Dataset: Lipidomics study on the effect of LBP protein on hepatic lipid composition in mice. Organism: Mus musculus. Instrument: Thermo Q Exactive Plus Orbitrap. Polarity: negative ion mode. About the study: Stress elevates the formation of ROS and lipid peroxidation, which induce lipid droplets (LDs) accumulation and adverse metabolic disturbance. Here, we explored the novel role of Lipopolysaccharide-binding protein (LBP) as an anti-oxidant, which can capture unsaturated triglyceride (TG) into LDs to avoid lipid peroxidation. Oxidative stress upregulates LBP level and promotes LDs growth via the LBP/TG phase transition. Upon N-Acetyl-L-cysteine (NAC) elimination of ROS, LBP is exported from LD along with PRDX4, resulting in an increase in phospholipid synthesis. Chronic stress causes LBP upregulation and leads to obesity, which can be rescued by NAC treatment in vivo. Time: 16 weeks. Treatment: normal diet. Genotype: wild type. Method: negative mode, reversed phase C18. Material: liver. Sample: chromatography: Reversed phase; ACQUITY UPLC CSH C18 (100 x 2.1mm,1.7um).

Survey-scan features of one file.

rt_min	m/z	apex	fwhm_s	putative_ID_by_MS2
11.13	1469.8839	3.1e5	7
11.15	780.5509	6.7e5	6
11.18	276.7972	3.0e5	17
11.25	806.5873	1.4e6	7
11.25	874.5741	3.5e5	7
11.29	1468.8802	1.5e6	6
11.29	829.6398	9.9e5	8	C46H90N2O8P-
11.29	897.6263	2.7e5	7
11.32	1185.7279	4.4e5	10
11.34	832.6025	1.8e7	7
11.34	900.5895	4.3e6	7
11.34	968.5771	1.7e6	7
11.34	803.6238	1.0e6	8	C44H88N2O8P-
11.34	1036.5640	6.7e5	10
11.34	822.5744	6.2e5	7
11.34	890.5612	4.2e5	7
11.34	1104.5506	3.7e5	8
11.34	871.6114	2.8e5	8
11.34	962.5597	2.8e5	7
11.36	728.5552	2.9e5	7	C41H80NO7P [M-H]-
11.36	978.5323	2.7e5	7
11.38	794.5657	7.8e5	7
11.38	726.5396	4.2e5	7	C41H78NO7P [M-H]-
11.38	882.6174	3.7e5	7	PC 40:4, C48H88NO8P [M+HCOO]-
11.41	923.6416	3.0e5	7
11.43	855.6547	9.2e5	7	SM 42:3;O2, C47H91N2O6P [M+HCOO]-
11.43	768.5504	3.2e5	10	PE 38:3, C43H80NO8P [M-H]-
11.48	829.6401	4.3e5	7	SM 40:2;O2, C45H89N2O6P [M+HCOO]-
11.59	858.6187	8.6e5	7	PC 38:2, C46H88NO8P [M+HCOO]-
11.61	610.5385	2.8e5	6
11.61	692.4447	2.8e5	7
11.68	744.5510	3.9e6	7
11.68	812.5384	9.5e5	7
11.68	880.5255	4.6e5	7
11.68	770.5665	2.6e5	14	C43H82NO8P [M-H]-
11.73	794.5667	8.4e5	6
11.75	310.9288	3.9e5	290
11.82	1482.8967	3.6e6	7
11.82	1550.8837	6.4e5	7
11.84	242.9416	4.7e5	288
11.87	843.6558	4.2e5	8	SM 41:2;O2, C46H91N2O6P [M+HCOO]-
11.93	817.6402	4.5e5	8	SM 39:1;O2, C44H89N2O6P [M+HCOO]-
11.96	778.5716	2.9e5	7	C45H81NO7P-
12.19	446.9029	4.4e5	240
12.21	378.9158	6.2e5	243
12.25	276.7973	5.1e5	32
12.42	857.6705	8.9e6	7	C48H94N2O8P-
12.42	925.6579	2.3e6	7	C49H95N2NaO10P-
12.42	993.6452	1.2e6	7
12.42	1061.6320	5.9e5	7
12.42	847.6416	3.3e5	7
12.42	1129.6178	2.7e5	8
12.44	730.5710	2.6e5	7	C41H82NO7P [M-H]-
12.49	831.6552	1.0e7	7
12.49	899.6420	2.5e6	7
12.49	967.6292	1.1e6	7
12.49	1035.6166	5.9e5	7
12.49	821.6267	3.3e5	7
12.49	1103.6027	3.2e5	7
12.49	889.6127	2.9e5	7
12.69	514.8898	3.9e5	241
12.72	772.5822	2.7e5	7	C43H84NO8P [M-H]-
12.74	746.4914	8.4e5	6
12.74	664.5851	4.3e5	6	C41H78NO5-
12.79	720.4757	5.6e5	7
12.79	638.5694	3.1e5	7
12.81	854.6678	5.8e5	6	C49H92NO10-
12.85	772.5072	1.3e6	7
12.85	690.6006	7.2e5	5	C43H80NO5-
12.85	680.5716	4.2e5	7
12.88	828.6531	8.9e5	7
12.88	910.5594	4.1e5	7
12.88	818.6244	3.4e5	7
12.88	845.6764	3.3e5	7
12.92	746.4914	7.5e5	5
12.92	664.5852	3.9e5	5
13.04	845.6709	2.0e6	7	SM 41:1;O2, C46H93N2O6P [M+HCOO]-
13.06	913.6581	6.0e5	7
13.08	248.9586	9.1e5	382
13.26	760.5070	5.1e5	7
13.29	678.6007	2.7e5	7
13.36	734.4916	4.4e5	6
13.56	859.6862	6.3e6	7
13.56	995.6608	7.4e5	8
13.56	1063.6479	3.9e5	8
13.56	1131.6343	2.7e5	7
13.59	927.6739	1.6e6	7	C49H97N2NaO10P-
13.59	849.6574	2.7e5	7
13.79	774.5224	6.7e6	7
13.79	692.6158	5.0e6	7
13.79	682.5871	2.8e6	7
13.79	709.6060	1.0e6	7
13.79	462.8752	3.2e5	263
13.88	748.5066	7.0e6	5
13.88	666.6006	4.6e6	5	C41H80NO5-
13.88	656.5719	2.4e6	5
13.88	384.9328	8.5e5	331
13.88	394.8879	7.2e5	332
13.88	326.9010	3.4e5	347
13.90	316.9456	1.1e6	337
13.93	856.6835	5.4e5	6	C49H94NO10-
14.00	774.5227	6.7e5	5
14.00	692.6159	3.6e5	8
14.06	452.9198	8.0e5	175
14.09	530.8623	2.7e5	181
14.09	510.8781	2.7e5	172
14.11	520.9067	6.1e5	174
14.13	588.8945	4.2e5	174
14.18	776.5384	2.9e5	5
14.22	762.5226	3.4e5	8
14.24	750.5227	3.6e5	6
14.38	762.5226	2.2e6	7
14.38	680.6160	1.4e6	7	C42H82NO5-
14.38	670.5874	8.0e5	7
14.41	697.6064	3.0e5	7
14.79	442.8911	3.2e5	175
14.82	374.9040	2.8e5	308
14.84	776.5378	6.6e6	7
14.84	694.6313	4.9e6	7	C43H84NO5-
14.84	684.6026	2.5e6	7
14.84	711.6213	1.0e6	7
14.84	306.9170	3.6e5	175
15.09	790.5537	2.7e5	6
15.13	778.5534	2.7e5	6
15.36	1421.9404	7.4e5	8
15.43	1447.9557	3.0e6	7
15.43	1469.9376	9.7e5	8
15.43	352.7050	4.2e5	7
15.43	1537.9256	3.2e5	7
15.43	444.6399	3.1e5	8
15.43	354.7019	2.9e5	7
15.52	1473.9706	3.5e5	6
15.70	1423.9555	3.9e5	8
15.75	1449.9711	1.7e6	7
15.77	1471.9524	5.5e5	7
15.77	444.6402	3.8e5	7
15.77	354.7020	3.1e5	7
15.77	352.7050	2.8e5	8
16.04	1451.9866	6.7e5	7
17.09	276.7972	3.3e6	8
17.09	211.8808	8.0e5	263
17.09	262.8779	6.4e5	7
17.09	293.1737	4.7e5	220	C17H25O4-
17.11	349.8724	5.1e5	41
18.06	219.8434	3.1e5	154
18.09	444.6402	2.0e6	29
18.09	446.6371	1.1e6	30
18.09	352.7051	7.3e5	49
18.09	354.7020	6.1e5	72
18.09	356.7003	3.9e5	47
18.09	262.7669	3.8e5	210
18.09	316.7368	2.7e5	29
18.39	257.8172	2.7e5	119
18.41	252.7758	2.6e5	161
18.82	502.1345	3.3e5	141
18.98	492.1058	5.3e5	120
19.14	239.9475	4.9e5	156
19.16	265.1460	2.5e6	210
19.16	494.1025	5.8e5	113
19.16	248.9712	5.4e5	243
19.16	379.6796	5.1e5	53
19.16	471.6146	5.0e5	45
19.16	563.5502	3.3e5	20
19.16	381.6766	3.2e5	45
19.16	287.7445	3.0e5	79
19.16	289.7415	3.0e5	70
19.27	225.8954	3.0e5	169
19.36	229.9187	3.4e5	134
19.46	207.8349	2.6e5	125
19.70	235.9242	9.7e5	254
19.80	333.1331	3.7e5	312
19.82	249.9762	1.7e6	224
20.02	380.7114	1.1e6	19
20.02	260.7700	2.8e5	202
20.04	444.6402	1.7e6	37
20.04	446.6371	9.2e5	37
20.25	231.9297	1.1e6	197
20.34	387.1119	3.3e5	29
20.36	299.9170	5.1e5	34
20.38	371.8984	2.9e5	61
20.43	367.9040	1.1e6	27
20.43	435.8910	7.2e5	37
20.43	442.8910	6.8e5	23
20.43	503.8783	6.3e5	31
20.43	306.9170	6.3e5	26
20.43	374.9040	5.4e5	25
20.43	402.8822	2.8e5	24
20.45	439.8855	4.5e5	23
20.45	238.9299	3.4e5	25
20.48	588.6877	3.9e5	14
20.48	507.8725	3.0e5	25
20.48	455.0990	2.7e5	19
20.50	510.8781	6.7e5	29
20.52	571.8657	4.0e5	30
20.52	639.8529	3.0e5	27
20.55	578.8657	7.1e5	23
20.55	646.8528	5.1e5	26
20.55	714.8397	4.8e5	19
20.55	850.8137	2.7e5	16
20.57	782.8271	3.7e5	20
20.59	248.9586	3.4e6	30
20.59	860.8427	8.4e5	16
20.61	384.9327	3.9e6	25
20.61	656.8814	2.7e6	19
20.61	928.8303	5.3e5	16
20.61	453.9230	3.8e5	23
20.63	996.8176	3.3e5	15
20.63	566.8997	2.8e5	27
20.66	520.9066	4.6e6	22
20.66	316.9455	4.6e6	27
20.66	588.8943	4.2e6	22
20.66	724.8684	2.1e6	19
20.66	792.8556	1.4e6	19
20.66	808.8300	4.9e5	18
20.68	452.9197	4.7e6	25
20.68	604.8683	8.4e5	25
20.68	672.8553	7.5e5	22
20.68	468.8935	7.3e5	26
20.68	718.8513	5.4e5	25
20.68	786.8383	4.3e5	22
20.68	802.8121	3.3e5	23
20.68	876.8169	3.3e5	18
20.70	536.8805	9.2e5	25
20.70	740.8424	6.3e5	22
20.70	666.8371	5.7e5	27
20.72	734.8244	4.2e5	26
20.72	430.9253	3.3e5	30
20.75	650.8643	6.0e5	27
20.75	498.9124	3.0e5	26
20.75	322.9019	2.8e5	26
20.75	526.8646	2.6e5	22
20.77	514.8897	9.1e5	37
20.77	582.8773	8.7e5	29
20.77	598.8503	6.2e5	30
20.77	400.9064	3.6e5	30
20.79	362.9384	6.2e5	40
20.79	294.9512	3.7e5	41
20.82	226.9641	3.3e5	56
20.84	394.8880	2.1e6	34
20.84	462.8754	7.4e5	34
20.84	530.8624	6.4e5	31
20.84	258.9140	3.0e5	43
20.88	254.9150	3.1e5	41
20.91	326.9011	6.8e5	41
21.05	802.5559	5.1e5	11
21.05	804.5712	3.4e5	12
21.21	336.8566	4.0e5	6
21.21	472.8307	2.8e5	6
